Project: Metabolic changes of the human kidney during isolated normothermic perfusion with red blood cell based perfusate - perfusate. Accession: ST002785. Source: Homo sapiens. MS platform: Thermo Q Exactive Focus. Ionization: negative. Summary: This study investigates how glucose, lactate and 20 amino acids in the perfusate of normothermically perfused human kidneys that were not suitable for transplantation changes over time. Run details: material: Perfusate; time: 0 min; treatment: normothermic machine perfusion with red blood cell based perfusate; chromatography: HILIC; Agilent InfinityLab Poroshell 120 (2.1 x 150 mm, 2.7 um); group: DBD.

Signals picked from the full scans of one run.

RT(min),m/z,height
1.45,172.991,3.7e4
1.45,363.251,6.2e4
1.45,602.088,6.0e4
1.46,377.236,1.7e5
1.46,528.070,1.2e5
1.46,411.384,9.8e4
1.46,223.134,9.1e4
1.46,445.139,8.3e4
1.46,397.368,6.7e4
1.46,131.061,5.5e4
1.46,507.085,5.4e4
1.46,417.071,5.3e4
1.46,359.992,4.3e4
1.46,209.012,4.2e4
1.46,242.061,1.3e5
1.46,239.158,9.3e4
1.46,150.075,5.4e4
1.47,185.996,6.1e4
1.47,306.252,6.1e4
1.47,150.989,4.1e4
1.47,156.103,3.4e4
1.48,463.095,1.6e5
1.48,375.220,1.4e5
1.48,207.139,1.3e5
1.48,307.264,1.1e5
1.48,297.279,8.1e4
1.48,445.281,6.4e4
1.48,367.357,6.1e4
1.48,164.091,5.6e4
1.48,200.859,5.3e4
1.48,465.092,5.2e4
1.48,361.287,1.9e5
1.48,301.217,1.8e5
1.48,329.269,1.3e5
1.48,449.312,1.1e5
1.48,197.030,9.8e4
1.48,365.267,9.6e4
1.48,74.990,8.5e4
1.48,169.050,8.2e4
1.48,119.061,7.9e4
1.48,152.986,5.8e4
1.48,128.950,5.6e4
1.48,125.061,5.4e4
1.49,301.060,2.7e5
1.49,226.181,2.6e5
1.49,454.051,2.5e5
1.49,421.281,2.4e5
1.49,337.236,2.2e5
1.49,301.238,2.1e5
1.49,521.083,2.0e5
1.49,181.036,1.8e5
1.49,239.024,1.7e5
1.49,243.053,1.5e5
1.49,167.836,1.4e5
1.49,169.834,1.3e5
1.49,505.051,1.3e5
1.49,239.201,1.2e5
1.49,511.473,1.2e5
1.49,216.880,1.2e5
1.49,138.019,1.1e5
1.49,539.504,1.1e5
1.49,238.960,8.1e4
1.49,397.331,7.7e4
1.49,287.044,7.6e4
1.49,113.926,6.7e4
1.49,171.831,6.4e4
1.49,449.043,2.5e5
1.49,507.030,2.2e5
1.49,242.038,2.1e5
1.49,317.037,2.0e5
1.49,151.006,1.8e5
1.49,439.999,1.7e5
1.49,316.057,1.7e5
1.49,169.087,1.5e5
1.49,341.269,1.3e5
1.49,317.000,1.3e5
1.49,343.052,1.3e5
1.49,173.082,1.0e5
1.49,456.031,1.0e5
1.49,656.158,9.4e4
1.49,451.022,8.8e4
1.49,353.013,8.7e4
1.49,137.024,7.7e4
1.49,211.097,7.5e4
1.49,508.122,7.4e4
1.49,441.395,7.0e4
1.49,391.055,6.4e4
1.49,523.061,5.9e4
1.50,145.050,2.7e5
1.50,358.992,2.6e5
1.50,248.080,2.1e5
1.50,243.036,2.1e5
1.50,178.880,2.0e5
1.50,282.994,1.8e5
1.50,302.005,1.7e5
1.50,312.379,1.6e5
1.50,187.097,1.6e5
1.50,349.352,1.6e5
1.50,309.172,1.6e5
1.50,285.028,1.5e5
